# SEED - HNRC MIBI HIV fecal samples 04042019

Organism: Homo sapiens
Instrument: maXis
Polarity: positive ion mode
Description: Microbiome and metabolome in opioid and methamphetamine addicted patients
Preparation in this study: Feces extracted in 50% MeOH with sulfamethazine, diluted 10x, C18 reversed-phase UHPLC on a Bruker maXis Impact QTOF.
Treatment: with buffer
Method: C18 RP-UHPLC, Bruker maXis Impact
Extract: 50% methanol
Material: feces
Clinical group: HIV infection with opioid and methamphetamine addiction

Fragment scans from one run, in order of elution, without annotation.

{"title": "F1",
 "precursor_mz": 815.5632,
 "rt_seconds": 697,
 "MZ": [363.1805,714.4688,780.5330,781.0367,815.5593],
 "abundance": [4,4,10,8,100]}

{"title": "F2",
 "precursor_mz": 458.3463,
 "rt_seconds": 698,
 "MZ": [90.9783,158.9664,226.9495,456.2713,458.3473],
 "abundance": [9,23,6,6,100]}

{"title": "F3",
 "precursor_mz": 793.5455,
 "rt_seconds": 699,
 "MZ": [625.3859,669.4213,713.4514,714.4444,757.4711,758.4889,791.0646,793.5460],
 "abundance": [3,3,7,5,5,3,3,100]}

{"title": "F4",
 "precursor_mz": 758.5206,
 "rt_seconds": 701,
 "MZ": [277.2150,581.3602,625.3907,626.4375,669.4268,756.5519,758.5222],
 "abundance": [4,2,3,2,3,2,100]}

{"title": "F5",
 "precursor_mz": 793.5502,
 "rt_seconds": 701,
 "MZ": [158.9641,216.9209,277.2144,625.3964,669.4199,713.4471,714.4540,715.4516,757.4838,758.5222,759.0309,759.5397,793.5454],
 "abundance": [5,3,5,4,3,5,3,3,4,7,3,2,100]}

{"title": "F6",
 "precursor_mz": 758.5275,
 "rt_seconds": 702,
 "MZ": [90.9775,216.9231,581.3774,625.3974,626.3965,713.4498,758.5228],
 "abundance": [3,3,4,6,4,5,100]}

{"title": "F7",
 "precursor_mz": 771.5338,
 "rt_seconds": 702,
 "MZ": [158.9642,216.9209,461.2841,626.4041,669.4238,670.4214,713.4398,771.5333],
 "abundance": [5,4,2,3,5,2,4,100]}

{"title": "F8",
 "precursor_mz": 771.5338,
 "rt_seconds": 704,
 "MZ": [216.9198,226.9515,233.1916,581.3602,582.3929,625.3903,669.4267,713.4489,736.5179,737.0095,757.5049,758.4907,771.5309],
 "abundance": [3,2,4,3,2,2,2,2,3,3,2,2,100]}

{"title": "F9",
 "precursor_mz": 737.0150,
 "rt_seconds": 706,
 "MZ": [226.9515,277.2184,581.3641,669.4188,713.4448,735.5073,737.0128],
 "abundance": [3,4,3,10,3,4,100]}

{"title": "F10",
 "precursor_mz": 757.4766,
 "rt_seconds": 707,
 "MZ": [158.9665,216.9264,226.9548,757.4724],
 "abundance": [5,4,5,100]}

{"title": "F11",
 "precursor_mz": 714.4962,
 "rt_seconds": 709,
 "MZ": [625.3892,626.3984,669.4370,670.4241,714.4976],
 "abundance": [2,2,5,2,100]}

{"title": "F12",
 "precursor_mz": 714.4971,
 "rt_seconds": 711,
 "MZ": [90.9795,226.9531,233.1924,626.4018,714.4954],
 "abundance": [4,8,4,4,100]}

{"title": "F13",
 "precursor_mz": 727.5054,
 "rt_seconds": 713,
 "MZ": [226.9489,537.3355,581.3645,625.3965,669.4242,685.4440,686.4346,713.4497,724.7413,727.5081],
 "abundance": [5,3,3,4,3,11,3,2,3,100]}

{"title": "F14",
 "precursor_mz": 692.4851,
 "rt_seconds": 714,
 "MZ": [158.9655,226.9515,233.1901,581.3654,582.3822,625.4007,626.3958,632.1558,692.4849],
 "abundance": [3,5,3,4,3,4,4,5,100]}

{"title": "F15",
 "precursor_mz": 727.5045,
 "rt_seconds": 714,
 "MZ": [158.9628,216.9242,218.9220,226.9515,449.2841,625.3764,626.4064,685.4258,686.4429,692.4959,692.9929,693.5003,727.5052],
 "abundance": [6,4,5,7,4,4,3,13,7,4,4,4,100]}

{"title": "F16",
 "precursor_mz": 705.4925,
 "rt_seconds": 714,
 "MZ": [90.9766,121.0635,133.0856,226.9531,233.1855,277.2227,301.0083,355.0767,359.0247,371.1061,537.3445,581.3681,625.3976,703.2352,705.4940],
 "abundance": [3,3,4,3,2,2,3,4,3,3,5,3,5,3,100]}

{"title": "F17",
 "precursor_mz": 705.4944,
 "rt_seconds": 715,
 "MZ": [225.0442,233.1933,355.0666,537.3426,581.3591,625.3900,626.4091,649.9233,669.4089,702.7355,705.4929],
 "abundance": [3,3,3,3,4,4,3,3,3,3,100]}

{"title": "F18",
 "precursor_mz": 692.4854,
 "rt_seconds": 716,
 "MZ": [226.9513,625.3927,626.3843,692.4874],
 "abundance": [9,7,5,100]}

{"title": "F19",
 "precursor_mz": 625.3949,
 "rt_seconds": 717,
 "MZ": [331.9541,413.9755,415.9752,455.9856,475.9904,477.9914,540.0064,541.0115,558.0128,622.0315,623.0342,625.3940],
 "abundance": [2,3,2,2,2,3,10,2,3,73,20,100]}

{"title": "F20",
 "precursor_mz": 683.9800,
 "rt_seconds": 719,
 "MZ": [158.9600,226.9538,537.3456,683.9805],
 "abundance": [7,6,5,100]}
